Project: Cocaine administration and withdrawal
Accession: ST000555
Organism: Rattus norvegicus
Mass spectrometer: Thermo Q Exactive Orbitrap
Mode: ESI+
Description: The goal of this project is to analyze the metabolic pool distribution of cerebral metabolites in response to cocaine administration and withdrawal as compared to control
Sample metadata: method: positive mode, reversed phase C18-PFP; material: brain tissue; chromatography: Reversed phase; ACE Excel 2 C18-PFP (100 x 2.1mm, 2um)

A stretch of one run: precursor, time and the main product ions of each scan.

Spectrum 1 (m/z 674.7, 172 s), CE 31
strong (>30%): 601.1
medium (5-30%): 333.1 564.0 594.6 595.4 600.4 606.7 629.4 662.8 663.4

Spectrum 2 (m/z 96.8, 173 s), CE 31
strong (>30%): 55.2 69.1 79.1
medium (5-30%): 67.1

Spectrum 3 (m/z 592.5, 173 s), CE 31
strong (>30%): 559.4 583.4
medium (5-30%): 217.1 244.9 416.1 483.9 526.9 531.4 563.2 579.1

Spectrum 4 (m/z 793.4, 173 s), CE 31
strong (>30%): 377.2 644.6 645.3 681.6 687.4 739.8 755.4 756.1
medium (5-30%): 448.2 736.4

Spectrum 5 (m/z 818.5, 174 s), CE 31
strong (>30%): 644.8 681.4 755.5 763.7 768.1 768.7 793.5
medium (5-30%): 559.2 577.1 794.3

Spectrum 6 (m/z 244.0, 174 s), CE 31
strong (>30%): 198.0
medium (5-30%): 226.9
weak (<5%): 199.1

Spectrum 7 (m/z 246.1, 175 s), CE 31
strong (>30%): 200.0
medium (5-30%): 199.0 201.0 228.9

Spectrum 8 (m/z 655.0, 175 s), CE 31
strong (>30%): 644.4 645.0
medium (5-30%): 478.1 483.8 511.4 559.3 577.2 595.3 615.0 630.2

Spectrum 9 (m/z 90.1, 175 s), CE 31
strong (>30%): 62.0 72.1
medium (5-30%): 61.2
weak (<5%): 58.2 73.1

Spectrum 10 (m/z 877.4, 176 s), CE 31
strong (>30%): 518.1 665.7 693.4 717.1 726.3 792.0 824.8 830.9
medium (5-30%): 840.9 852.8

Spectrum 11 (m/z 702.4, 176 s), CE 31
strong (>30%): 664.9 665.7
medium (5-30%): 518.0 641.7 649.7 666.6 682.4 684.2 687.1 693.1

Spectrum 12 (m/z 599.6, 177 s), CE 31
strong (>30%): 568.7 590.4
medium (5-30%): 217.2 245.0 534.0 538.4 563.0 585.9 586.6 591.0

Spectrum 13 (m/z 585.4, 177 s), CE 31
strong (>30%): 444.2 518.1 538.0
medium (5-30%): 345.8 433.3 445.0 519.0 520.3 536.7 544.9

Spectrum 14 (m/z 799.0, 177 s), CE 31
strong (>30%): 717.3 787.0
medium (5-30%): 673.4 691.3 711.8 718.0 739.3 753.2 754.6 787.9

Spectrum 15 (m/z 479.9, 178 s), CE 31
strong (>30%): 346.3 426.8
medium (5-30%): 268.2 332.1 337.5 338.4 416.2 454.7 459.0 469.1

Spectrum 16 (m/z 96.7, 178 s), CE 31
strong (>30%): 55.1 68.0 69.2 79.1
medium (5-30%): 59.5
weak (<5%): 67.0

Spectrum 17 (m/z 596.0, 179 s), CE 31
strong (>30%): 245.0 534.9 563.5 564.2 582.6 587.1
medium (5-30%): 217.2 416.2 557.8 586.4

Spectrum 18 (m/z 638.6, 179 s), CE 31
strong (>30%): 563.9 601.0 606.6
medium (5-30%): 557.9 569.2 591.5 595.9 600.4 613.6 629.4

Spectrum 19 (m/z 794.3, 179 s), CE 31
strong (>30%): 712.8 782.5
medium (5-30%): 546.3 563.0 674.3 691.3 748.2 749.9 750.6 755.8

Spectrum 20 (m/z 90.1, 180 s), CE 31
strong (>30%): 61.8 72.0
medium (5-30%): 60.6 90.0

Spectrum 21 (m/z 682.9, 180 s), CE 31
strong (>30%): 235.2 263.1 568.5 569.2 605.5 611.4 612.6 617.2 660.4 673.7

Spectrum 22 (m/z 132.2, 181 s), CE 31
strong (>30%): 86.1

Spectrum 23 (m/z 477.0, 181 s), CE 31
strong (>30%): 346.3 423.3
medium (5-30%): 245.1 259.4 268.1 337.5 416.1 449.3 450.9 466.5

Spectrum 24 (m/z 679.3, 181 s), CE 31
strong (>30%): 235.2 263.0 564.0 600.8 606.7 613.6 668.5
medium (5-30%): 488.6 557.9 609.2

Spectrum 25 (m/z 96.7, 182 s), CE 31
strong (>30%): 69.2 79.1
medium (5-30%): 55.3 67.0 97.1
weak (<5%): 80.1

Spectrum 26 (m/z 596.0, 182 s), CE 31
strong (>30%): 245.1 563.6 564.2 568.7 582.4 586.1 587.0
medium (5-30%): 217.1 534.6 583.1

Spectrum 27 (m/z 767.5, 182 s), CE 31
strong (>30%): 520.9 570.4 644.8 674.2 681.5 728.1 736.7 755.1 755.8 756.7

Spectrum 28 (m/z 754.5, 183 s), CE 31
strong (>30%): 559.2 560.1 670.1 700.0 704.2 708.2
medium (5-30%): 478.3 577.3 704.9 738.9

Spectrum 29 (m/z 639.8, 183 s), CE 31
strong (>30%): 484.0 511.9 520.8 559.6 561.8 567.0 570.2 570.9 595.5 615.0

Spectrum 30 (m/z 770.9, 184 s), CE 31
strong (>30%): 693.9 726.3 727.0
medium (5-30%): 608.4 693.2 699.2 716.7 717.5 720.5 724.3
